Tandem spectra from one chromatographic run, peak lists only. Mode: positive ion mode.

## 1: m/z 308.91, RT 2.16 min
"140.01","44"
"185.91","53"
"205.38","44"
"210.88","43"
"226.90","51"
"233.89","45"
"234.40","47"
"243.91","46"
"255.37","59"
"255.90","54"
"256.93","56"
"261.92","45"
"265.91","47"
"266.93","60"
"268.93","42"
"269.00","49"
"269.92","96"
"270.43","44"
"272.89","100"
"275.91","49"
"276.90","68"
"281.90","58"
"282.94","43"
"283.52","48"
"290.90","89"
"296.41","45"
"300.39","46"
"304.94","49"

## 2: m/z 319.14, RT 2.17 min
"109.74","27"
"150.38","24"
"194.91","28"
"199.96","24"
"211.88","26"
"214.93","23"
"218.14","34"
"222.42","29"
"222.94","31"
"242.94","24"
"245.89","30"
"246.89","26"
"252.87","22"
"258.02","26"
"268.95","26"
"269.92","25"
"270.90","24"
"271.43","25"
"278.93","23"
"280.59","28"
"281.41","33"
"287.98","35"
"291.08","24"
"299.91","31"
"306.89","31"
"317.23","25"
"319.14","100"
"319.23","25"

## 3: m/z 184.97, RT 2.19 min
"97.97","21"
"106.96","18"
"107.46","16"
"107.96","18"
"112.46","16"
"115.97","49"
"120.96","18"
"124.97","51"
"125.99","22"
"128.00","18"
"133.98","100"
"134.98","17"
"142.99","29"
"143.49","18"
"144.00","31"
"145.57","19"
"148.98","18"
"159.97","32"
"160.16","19"
"163.96","35"
"164.99","20"
"172.97","26"
"174.99","17"
"175.96","32"
"180.57","16"
"182.91","17"
"183.08","17"
"184.97","58"

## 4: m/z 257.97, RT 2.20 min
"144.00","18"
"153.02","19"
"154.95","17"
"163.96","22"
"167.15","20"
"171.02","20"
"172.97","20"
"184.88","17"
"189.05","16"
"194.91","40"
"198.93","31"
"207.05","17"
"210.43","21"
"212.92","17"
"213.94","18"
"214.92","18"
"216.93","27"
"217.04","29"
"219.94","26"
"226.94","17"
"230.93","33"
"233.91","22"
"234.95","100"
"235.05","37"
"238.96","17"
"252.96","22"
"253.06","25"
"258.09","17"

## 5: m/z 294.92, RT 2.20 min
"119.07","51"
"196.43","54"
"214.92","97"
"215.95","52"
"220.40","63"
"221.93","63"
"226.90","51"
"232.93","100"
"233.09","52"
"233.93","69"
"242.89","53"
"242.92","53"
"243.10","62"
"247.48","59"
"252.91","60"
"252.98","57"
"257.24","61"
"257.96","53"
"260.97","56"
"261.91","63"
"267.92","70"
"269.93","62"
"270.41","56"
"274.90","68"
"275.10","54"
"276.21","53"
"276.91","64"
"278.91","52"

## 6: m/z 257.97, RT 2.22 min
"152.66","15"
"162.95","14"
"163.63","13"
"164.93","13"
"173.95","16"
"180.57","15"
"183.09","15"
"191.94","20"
"196.60","16"
"198.92","15"
"199.03","14"
"200.94","16"
"204.93","14"
"206.43","19"
"211.13","14"
"212.46","19"
"216.94","35"
"217.93","16"
"223.12","16"
"232.93","31"
"233.92","21"
"234.95","100"
"235.05","55"
"236.06","18"
"236.95","18"
"237.93","14"
"250.93","15"
"252.95","34"

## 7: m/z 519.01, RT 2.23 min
"232.95","48"
"290.91","34"
"331.49","50"
"360.79","34"
"361.40","46"
"395.35","34"
"398.83","31"
"404.49","35"
"404.89","43"
"414.31","38"
"423.89","42"
"424.55","38"
"438.80","38"
"439.33","32"
"440.31","41"
"441.97","31"
"443.39","38"
"446.84","34"
"463.49","49"
"466.32","39"
"474.79","31"
"485.81","37"
"489.48","38"
"490.93","33"
"496.80","42"
"498.50","100"
"504.32","44"
"507.50","53"

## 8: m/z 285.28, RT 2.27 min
"189.95","26"
"202.95","31"
"206.26","26"
"207.39","31"
"216.94","25"
"218.93","28"
"222.48","28"
"223.93","33"
"224.90","55"
"225.38","26"
"233.90","26"
"234.90","35"
"234.95","29"
"242.90","37"
"243.54","36"
"243.91","26"
"244.52","35"
"244.94","37"
"245.02","27"
"246.86","27"
"250.91","26"
"251.91","33"
"262.90","26"
"265.89","31"
"269.92","100"
"270.48","30"
"271.94","29"
"282.91","26"

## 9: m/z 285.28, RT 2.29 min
"169.69","52"
"180.93","54"
"185.42","65"
"187.16","53"
"205.10","49"
"209.10","55"
"216.38","56"
"217.95","52"
"225.39","54"
"225.90","63"
"233.90","62"
"235.96","78"
"237.89","62"
"240.93","59"
"242.91","65"
"244.65","51"
"244.93","100"
"250.94","53"
"252.99","65"
"255.98","49"
"260.92","57"
"261.42","62"
"269.44","51"
"269.92","57"
"270.43","53"
"272.44","58"
"273.92","58"
"283.26","51"

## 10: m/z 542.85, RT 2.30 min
"156.96","31"
"160.97","31"
"314.85","58"
"328.36","32"
"329.87","41"
"368.89","38"
"381.11","36"
"385.62","34"
"392.83","37"
"393.84","32"
"399.36","31"
"401.18","44"
"428.85","51"
"440.14","34"
"446.66","31"
"446.87","100"
"449.86","37"
"450.87","31"
"462.87","33"
"464.88","57"
"481.48","38"
"481.79","36"
"482.88","36"
"497.19","42"
"498.49","74"
"499.00","32"
"507.51","70"
"514.79","34"

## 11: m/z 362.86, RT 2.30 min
"181.02","52"
"243.06","47"
"290.40","55"
"290.85","56"
"290.90","52"
"300.90","49"
"301.89","46"
"303.87","56"
"305.18","53"
"308.94","54"
"310.07","46"
"311.36","52"
"311.54","55"
"317.36","48"
"320.89","53"
"322.49","53"
"328.39","48"
"328.63","51"
"329.88","90"
"333.87","55"
"336.93","52"
"338.12","57"
"338.90","51"
"345.89","56"
"353.41","58"
"356.91","50"
"360.22","46"
"363.16","100"

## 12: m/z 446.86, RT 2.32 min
"263.92","100"
"306.90","47"
"307.90","43"
"321.37","39"
"322.14","48"
"329.89","39"
"336.42","54"
"339.88","40"
"341.87","59"
"348.91","46"
"363.19","41"
"374.92","52"
"378.47","54"
"379.85","44"
"381.02","49"
"382.87","49"
"386.90","42"
"387.34","41"
"389.34","39"
"389.86","44"
"397.85","38"
"405.34","54"
"407.61","39"
"414.16","43"
"414.86","64"
"419.87","50"
"420.99","41"
"423.08","59"

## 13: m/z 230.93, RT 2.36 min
"133.39","41"
"143.03","35"
"145.00","33"
"147.95","32"
"154.44","32"
"164.97","33"
"169.61","33"
"173.93","38"
"174.43","36"
"179.92","37"
"180.13","43"
"182.94","66"
"188.43","49"
"191.98","34"
"192.93","34"
"196.92","35"
"200.95","100"
"202.45","40"
"204.95","38"
"207.05","37"
"210.95","50"
"214.01","37"
"216.94","32"
"217.96","33"
"220.58","35"
"223.95","38"
"230.93","38"
"230.95","32"

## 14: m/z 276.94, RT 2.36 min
"122.48","20"
"133.11","20"
"134.95","39"
"146.70","22"
"152.95","34"
"162.93","25"
"170.97","20"
"180.95","45"
"194.91","32"
"198.93","47"
"198.96","58"
"211.98","26"
"213.92","41"
"216.94","52"
"217.94","37"
"218.91","21"
"219.91","23"
"234.95","100"
"235.05","21"
"235.95","39"
"241.91","22"
"244.05","24"
"244.41","20"
"248.94","20"
"254.42","23"
"256.92","22"
"257.97","37"
"268.90","22"

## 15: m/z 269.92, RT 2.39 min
"127.88","47"
"151.83","46"
"165.46","42"
"175.94","50"
"180.92","42"
"183.05","52"
"185.91","49"
"192.96","62"
"198.96","41"
"202.07","57"
"217.01","71"
"217.93","52"
"221.99","61"
"227.92","54"
"230.93","100"
"230.96","66"
"232.95","45"
"235.93","50"
"237.13","52"
"237.62","45"
"249.09","56"
"253.03","42"
"254.88","50"
"255.98","49"
"260.91","75"
"260.95","42"
"261.48","46"
"269.92","46"

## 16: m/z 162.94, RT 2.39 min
"96.96","61"
"97.99","84"
"101.95","41"
"102.96","57"
"106.96","96"
"107.96","49"
"119.94","60"
"124.97","100"
"133.96","51"
"133.98","94"
"134.18","16"
"134.25","21"
"134.39","13"
"134.94","52"
"134.98","58"
"136.07","52"
"136.95","49"
"141.52","49"
"142.99","55"
"145.95","47"
"149.56","68"
"151.48","35"
"155.96","53"
"157.69","27"
"163.00","47"

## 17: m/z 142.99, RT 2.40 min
"96.99","46"
"102.01","33"
"103.95","50"
"113.97","48"
"115.74","55"
"115.97","50"
"116.01","14"
"116.04","82"
"116.08","16"
"121.97","43"
"124.97","38"
"125.99","44"
"133.98","100"
"134.99","46"
"140.99","47"
"142.98","56"

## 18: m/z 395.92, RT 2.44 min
"157.58","28"
"221.88","30"
"231.92","29"
"242.94","29"
"273.89","29"
"276.87","30"
"297.90","29"
"299.82","31"
"313.87","26"
"318.89","26"
"321.86","24"
"327.87","32"
"329.88","31"
"335.90","25"
"336.87","25"
"343.81","27"
"346.86","42"
"347.28","26"
"347.93","26"
"350.89","27"
"352.36","29"
"355.83","29"
"360.88","26"
"369.39","35"
"377.90","100"
"386.91","28"
"393.31","30"
"396.22","29"

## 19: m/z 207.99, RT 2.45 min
"98.46","23"
"125.99","17"
"135.96","22"
"138.96","23"
"148.93","19"
"151.15","17"
"154.00","19"
"156.98","26"
"161.32","17"
"165.47","23"
"165.95","21"
"166.03","21"
"166.96","19"
"168.92","18"
"171.97","17"
"173.98","21"
"174.42","18"
"174.45","22"
"174.95","18"
"174.99","17"
"175.96","17"
"177.43","20"
"177.90","17"
"182.45","20"
"184.97","100"
"186.94","23"
"193.63","18"
"195.63","21"

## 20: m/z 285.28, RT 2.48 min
"116.77","28"
"140.48","36"
"170.57","32"
"194.91","27"
"198.93","60"
"206.88","29"
"212.17","28"
"216.58","30"
"221.93","29"
"225.39","28"
"226.93","33"
"230.94","27"
"230.99","27"
"232.44","27"
"234.95","57"
"237.55","30"
"244.94","43"
"251.91","27"
"254.37","37"
"260.91","51"
"263.43","30"
"264.94","49"
"266.89","28"
"269.92","100"
"270.41","27"
"272.61","33"
"275.88","32"
"285.29","40"

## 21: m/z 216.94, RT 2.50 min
"106.29","42"
"116.93","44"
"125.01","55"
"146.92","41"
"148.94","47"
"152.95","59"
"154.12","51"
"157.93","44"
"175.95","69"
"177.00","49"
"179.99","53"
"184.95","50"
"191.94","47"
"192.03","52"
"192.96","45"
"199.00","48"
"199.06","50"
"200.00","62"
"200.93","100"
"200.94","45"
"200.95","59"
"201.95","56"
"205.46","45"
"209.69","42"
"212.46","55"
"213.92","59"
"214.46","46"
"215.06","45"

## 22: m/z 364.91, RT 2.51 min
"114.51","36"
"185.20","35"
"250.85","40"
"263.48","39"
"266.95","36"
"273.49","43"
"283.56","46"
"288.89","34"
"300.93","34"
"305.15","34"
"305.42","50"
"305.86","45"
"307.90","34"
"312.04","39"
"317.19","45"
"318.89","40"
"319.38","37"
"319.41","43"
"321.14","39"
"326.36","48"
"329.88","43"
"336.86","36"
"336.90","48"
"352.87","36"
"355.13","47"
"357.39","38"
"363.17","75"
"365.14","100"

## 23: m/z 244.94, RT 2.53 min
"171.12","50"
"180.95","45"
"191.93","54"
"196.45","52"
"198.14","54"
"201.93","59"
"207.99","43"
"212.92","52"
"213.94","57"
"216.01","47"
"218.09","44"
"218.45","56"
"220.44","48"
"221.92","99"
"222.43","54"
"222.96","60"
"224.46","45"
"224.61","52"
"230.93","91"
"231.01","44"
"231.43","75"
"231.93","43"
"235.09","100"
"235.89","58"
"239.23","44"
"239.94","59"
"242.78","47"
"244.94","60"

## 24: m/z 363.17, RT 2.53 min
"110.07","19"
"178.97","20"
"206.85","19"
"253.40","19"
"253.98","18"
"257.87","21"
"261.87","20"
"264.89","23"
"266.89","20"
"274.88","19"
"275.85","22"
"281.90","19"
"281.94","20"
"291.89","19"
"296.89","19"
"297.35","20"
"299.89","18"
"300.89","18"
"314.11","18"
"320.55","22"
"328.50","18"
"328.87","21"
"329.89","20"
"337.54","20"
"345.38","18"
"346.27","18"
"354.92","18"
"363.16","100"

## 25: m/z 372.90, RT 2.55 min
"97.65","42"
"118.09","44"
"132.07","31"
"143.50","34"
"177.84","30"
"180.90","32"
"219.42","39"
"285.91","28"
"289.87","37"
"291.41","34"
"298.85","34"
"318.88","57"
"320.25","31"
"326.90","29"
"328.38","28"
"328.83","35"
"331.87","34"
"331.90","42"
"332.93","32"
"336.87","100"
"337.88","47"
"344.19","37"
"350.89","32"
"351.37","29"
"354.88","85"
"355.23","30"
"355.60","33"
"360.89","33"

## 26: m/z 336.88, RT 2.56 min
"154.99","42"
"163.12","53"
"173.59","43"
"189.08","45"
"209.12","47"
"222.91","41"
"258.92","47"
"266.55","49"
"269.92","47"
"272.89","41"
"276.91","65"
"277.39","60"
"281.15","51"
"287.88","44"
"293.39","55"
"297.90","52"
"300.06","54"
"303.14","79"
"304.16","53"
"304.90","100"
"309.50","43"
"311.89","42"
"312.93","68"
"314.89","59"
"321.86","54"
"322.90","47"
"323.27","59"
"337.11","41"

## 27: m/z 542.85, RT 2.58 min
"330.86","37"
"368.88","37"
"380.22","36"
"383.82","41"
"403.83","40"
"408.21","37"
"428.86","100"
"429.84","51"
"446.86","100"
"450.12","40"
"456.42","37"
"460.43","38"
"462.80","41"
"464.39","39"
"464.88","63"
"466.86","52"
"468.88","41"
"480.48","60"
"489.49","37"
"498.48","47"
"498.51","40"
"499.00","41"
"506.82","46"
"507.49","80"
"508.48","42"
"510.00","40"
"519.00","41"
"526.78","41"

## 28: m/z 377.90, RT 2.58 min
"132.07","44"
"166.74","51"
"242.90","49"
"256.50","46"
"260.92","46"
"271.08","44"
"292.34","50"
"296.76","47"
"296.88","45"
"300.92","45"
"313.38","46"
"318.85","55"
"320.08","63"
"321.88","50"
"329.65","46"
"331.14","47"
"340.22","51"
"347.04","60"
"349.42","57"
"351.03","54"
"352.88","61"
"357.56","46"
"359.12","46"
"359.47","54"
"359.86","52"
"361.89","50"
"375.69","47"
"377.90","100"

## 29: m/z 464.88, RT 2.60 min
"253.55","29"
"293.33","30"
"323.85","30"
"329.89","34"
"350.87","48"
"375.33","34"
"376.19","30"
"378.53","38"
"381.86","30"
"388.59","35"
"388.86","33"
"395.50","35"
"396.25","35"
"401.40","34"
"403.20","30"
"405.43","35"
"406.81","32"
"407.85","30"
"411.87","37"
"414.55","36"
"419.88","30"
"420.24","33"
"433.29","32"
"435.32","39"
"438.73","32"
"446.86","65"
"464.89","44"
"465.20","100"

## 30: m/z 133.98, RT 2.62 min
"98.78","48"
"99.83","42"
"100.79","61"
"104.40","75"
"110.04","64"
"113.96","70"
"115.97","75"
"116.93","75"
"122.58","32"
"125.47","26"
"133.98","100"

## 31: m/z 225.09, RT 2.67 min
"100.99","7"
"103.63","6"
"139.05","7"
"145.02","8"
"156.98","6"
"166.96","7"
"174.07","7"
"182.98","7"
"184.97","26"
"188.56","11"
"189.04","7"
"193.11","6"
"198.14","7"
"202.04","9"
"203.08","22"
"206.95","7"
"207.43","7"
"207.99","14"
"208.06","8"
"208.51","7"
"211.02","7"
"212.08","6"
"212.10","8"
"214.09","7"
"214.97","6"
"215.16","7"
"224.95","8"
"225.09","100"

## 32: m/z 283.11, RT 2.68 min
"167.01","25"
"184.89","24"
"187.53","26"
"203.95","26"
"206.94","24"
"207.87","25"
"209.05","25"
"215.95","25"
"225.14","26"
"231.64","34"
"233.89","26"
"234.64","24"
"238.92","30"
"244.93","55"
"245.08","29"
"247.07","29"
"247.62","25"
"251.91","29"
"252.08","35"
"253.41","40"
"262.93","29"
"262.95","49"
"268.04","29"
"269.92","29"
"278.63","29"
"281.15","41"
"283.10","100"
"283.13","32"

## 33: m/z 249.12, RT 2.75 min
"99.68","7"
"145.02","8"
"150.62","6"
"159.01","12"
"161.06","10"
"163.97","7"
"166.04","7"
"177.02","9"
"183.08","9"
"185.06","7"
"189.04","8"
"207.05","8"
"208.07","6"
"216.94","10"
"223.03","17"
"230.93","10"
"231.12","9"
"233.07","12"
"234.95","8"
"234.98","6"
"238.94","7"
"241.04","9"
"241.07","7"
"244.61","6"
"247.10","10"
"248.94","6"
"249.01","9"
"249.12","100"

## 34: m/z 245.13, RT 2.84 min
"120.09","42"
"129.02","38"
"130.03","53"
"144.04","40"
"153.03","38"
"154.07","43"
"159.04","34"
"168.55","33"
"171.10","51"
"182.05","35"
"183.97","37"
"189.59","38"
"200.93","34"
"201.05","36"
"203.15","33"
"207.14","42"
"209.64","37"
"221.09","35"
"223.33","42"
"226.06","36"
"226.50","33"
"230.94","60"
"231.43","33"
"234.03","42"
"235.05","35"
"237.09","42"
"239.94","43"
"245.13","100"

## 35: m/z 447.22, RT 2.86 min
"128.08","8"
"133.09","8"
"139.05","8"
"149.97","9"
"209.05","12"
"219.06","11"
"255.09","10"
"283.01","9"
"304.64","8"
"346.15","10"
"350.17","9"
"353.64","10"
"355.61","8"
"367.20","8"
"386.93","8"
"388.53","14"
"390.07","10"
"404.07","9"
"430.56","8"
"431.18","9"
"444.23","9"
"444.70","11"
"444.74","13"
"445.17","8"
"445.22","21"
"445.72","12"
"447.22","100"
"447.54","8"

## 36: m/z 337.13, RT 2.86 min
"103.36","29"
"136.12","30"
"149.99","30"
"151.61","32"
"178.03","37"
"180.01","34"
"200.17","30"
"209.05","61"
"216.11","33"
"218.10","34"
"227.06","35"
"241.10","38"
"243.63","31"
"245.07","48"
"245.09","32"
"246.13","30"
"246.57","36"
"269.11","31"
"295.12","30"
"297.90","38"
"311.04","29"
"312.93","35"
"314.93","36"
"317.06","30"
"329.15","33"
"335.17","30"
"337.12","100"
"337.22","31"

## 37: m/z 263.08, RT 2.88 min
"131.03","32"
"145.02","33"
"160.06","39"
"175.06","38"
"177.01","38"
"177.29","33"
"178.96","32"
"182.86","33"
"183.08","56"
"183.58","59"
"189.04","41"
"201.11","39"
"202.06","34"
"206.99","36"
"211.02","51"
"221.01","100"
"225.02","35"
"225.51","37"
"227.00","35"
"227.06","84"
"233.07","39"
"238.07","43"
"239.02","76"
"244.93","33"
"245.07","50"
"258.81","33"
"261.13","47"
"262.95","57"

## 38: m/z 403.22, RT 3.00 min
"109.10","16"
"131.07","16"
"177.11","31"
"231.09","20"
"237.10","19"
"250.15","16"
"270.54","16"
"282.91","17"
"283.15","19"
"320.13","16"
"323.11","17"
"323.97","17"
"341.54","20"
"345.51","18"
"355.74","18"
"356.36","21"
"366.05","18"
"368.86","21"
"373.82","17"
"385.84","17"
"387.15","22"
"388.28","16"
"396.25","17"
"400.70","21"
"401.21","50"
"401.69","42"
"403.16","20"
"403.22","100"

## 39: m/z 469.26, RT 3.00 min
"156.93","17"
"170.11","17"
"175.05","25"
"188.12","17"
"215.13","32"
"275.40","16"
"277.11","18"
"286.68","17"
"301.18","20"
"307.37","18"
"317.12","18"
"317.49","16"
"333.72","17"
"341.14","20"
"360.88","16"
"390.81","20"
"400.53","17"
"401.09","21"
"415.27","18"
"415.90","16"
"437.88","18"
"452.60","20"
"456.63","23"
"467.19","23"
"467.24","27"
"467.69","16"
"468.90","20"
"469.25","100"

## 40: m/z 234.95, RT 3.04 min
"136.08","15"
"149.09","12"
"155.92","14"
"180.57","14"
"182.61","12"
"187.90","13"
"189.18","13"
"190.07","12"
"193.06","12"
"196.93","13"
"197.02","15"
"199.04","14"
"201.45","14"
"203.96","13"
"205.10","12"
"208.93","14"
"210.57","13"
"212.62","12"
"212.97","12"
"213.61","12"
"213.93","13"
"214.91","14"
"216.94","34"
"223.45","12"
"226.20","12"
"231.93","13"
"232.62","12"
"234.95","100"

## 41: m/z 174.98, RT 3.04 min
"95.15","24"
"97.34","34"
"97.97","26"
"98.82","25"
"105.17","26"
"115.96","31"
"117.00","33"
"117.88","29"
"124.00","30"
"125.98","32"
"134.95","30"
"138.96","24"
"141.03","27"
"142.98","34"
"143.06","26"
"144.98","36"
"145.95","30"
"148.03","25"
"149.06","28"
"152.96","30"
"156.97","27"
"158.01","51"
"158.96","29"
"159.99","26"
"166.58","30"
"171.98","26"
"172.97","41"
"174.97","100"

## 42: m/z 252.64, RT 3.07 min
"117.31","9"
"154.05","12"
"159.12","10"
"163.96","9"
"166.58","9"
"174.60","9"
"180.60","9"
"187.61","11"
"198.93","11"
"206.12","9"
"212.63","10"
"213.60","17"
"216.94","15"
"220.37","9"
"225.62","25"
"228.64","9"
"230.64","16"
"234.62","15"
"234.95","45"
"235.13","10"
"235.95","15"
"236.96","12"
"242.43","10"
"243.63","100"
"244.13","26"
"250.13","10"
"252.64","100"
"252.96","13"

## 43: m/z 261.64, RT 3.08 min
"107.09","11"
"176.32","12"
"180.95","22"
"189.58","17"
"194.60","11"
"203.59","12"
"204.09","11"
"205.62","12"
"212.63","19"
"215.60","12"
"219.77","12"
"221.64","24"
"223.63","11"
"230.65","12"
"231.07","14"
"234.12","12"
"236.95","14"
"238.57","12"
"243.63","66"
"244.13","22"
"244.63","11"
"244.94","29"
"246.07","11"
"248.93","11"
"252.64","87"
"253.14","52"
"261.64","100"
"261.72","11"

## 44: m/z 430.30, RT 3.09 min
"129.29","41"
"147.99","41"
"161.07","45"
"229.07","45"
"261.04","44"
"290.12","41"
"293.23","40"
"297.84","39"
"300.45","42"
"321.52","40"
"337.14","41"
"346.15","38"
"347.40","39"
"353.04","40"
"363.36","40"
"365.86","38"
"372.66","41"
"376.61","39"
"380.14","74"
"381.92","39"
"387.66","40"
"388.23","41"
"394.66","47"
"398.83","38"
"412.29","85"
"428.04","38"
"428.73","41"
"430.29","100"

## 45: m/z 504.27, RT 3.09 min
"157.10","8"
"171.11","8"
"199.05","8"
"251.08","7"
"287.15","8"
"287.97","8"
"319.26","7"
"356.42","8"
"356.98","8"
"374.82","8"
"397.19","8"
"424.25","7"
"425.71","9"
"438.24","8"
"449.25","10"
"461.06","7"
"464.51","9"
"467.84","8"
"486.25","8"
"486.30","8"
"487.27","9"
"499.20","7"
"500.91","8"
"501.26","8"
"502.24","8"
"502.76","8"
"504.26","100"
"504.34","18"

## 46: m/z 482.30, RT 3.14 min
"123.08","86"
"227.02","75"
"259.52","75"
"266.02","70"
"269.92","87"
"270.07","83"
"291.39","72"
"326.94","87"
"357.86","75"
"370.14","87"
"380.19","91"
"382.10","78"
"385.85","70"
"386.22","83"
"393.75","78"
"406.86","83"
"418.21","83"
"424.83","89"
"426.82","78"
"430.64","72"
"432.99","84"
"442.66","73"
"443.57","72"
"450.11","100"
"464.28","77"
"479.74","72"
"480.77","72"
"482.21","78"

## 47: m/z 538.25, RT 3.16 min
"95.61","11"
"132.06","10"
"169.09","10"
"238.13","17"
"268.14","10"
"365.15","10"
"415.18","11"
"428.34","10"
"435.55","11"
"436.06","9"
"444.83","10"
"446.75","10"
"458.80","9"
"472.26","10"
"480.80","10"
"482.86","10"
"484.78","9"
"486.82","11"
"489.50","10"
"502.23","24"
"503.24","17"
"504.22","10"
"507.53","10"
"520.23","22"
"521.25","19"
"535.81","10"
"535.97","12"
"538.25","100"

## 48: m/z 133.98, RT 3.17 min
"113.03","48"
"115.97","37"
"116.93","79"
"131.98","50"
"133.98","100"

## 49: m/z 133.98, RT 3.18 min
"106.96","31"
"115.97","100"
"116.47","44"
"116.93","42"
"120.94","31"
"124.97","51"
"125.47","36"
"133.83","20"
"133.98","97"

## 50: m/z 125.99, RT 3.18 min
"98.97","93"
"107.48","98"
"107.55","19"
"111.23","14"
"116.98","100"

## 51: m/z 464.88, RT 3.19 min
"161.07","52"
"163.11","100"
"175.03","59"
"193.39","67"
"208.10","57"
"213.09","53"
"237.03","61"
"262.83","68"
"278.20","50"
"294.08","51"
"297.90","54"
"300.09","74"
"314.85","62"
"329.18","70"
"342.17","49"
"367.86","62"
"368.85","54"
"368.89","56"
"401.18","62"
"403.08","61"
"412.31","50"
"415.14","58"
"421.58","52"
"422.13","49"
"428.86","58"
"447.33","57"
"458.80","50"
"465.25","71"

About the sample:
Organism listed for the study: Montastraea annularis
MS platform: maXis
Sample: method: maXis
Project: M annularis microbial community isolates
MassIVE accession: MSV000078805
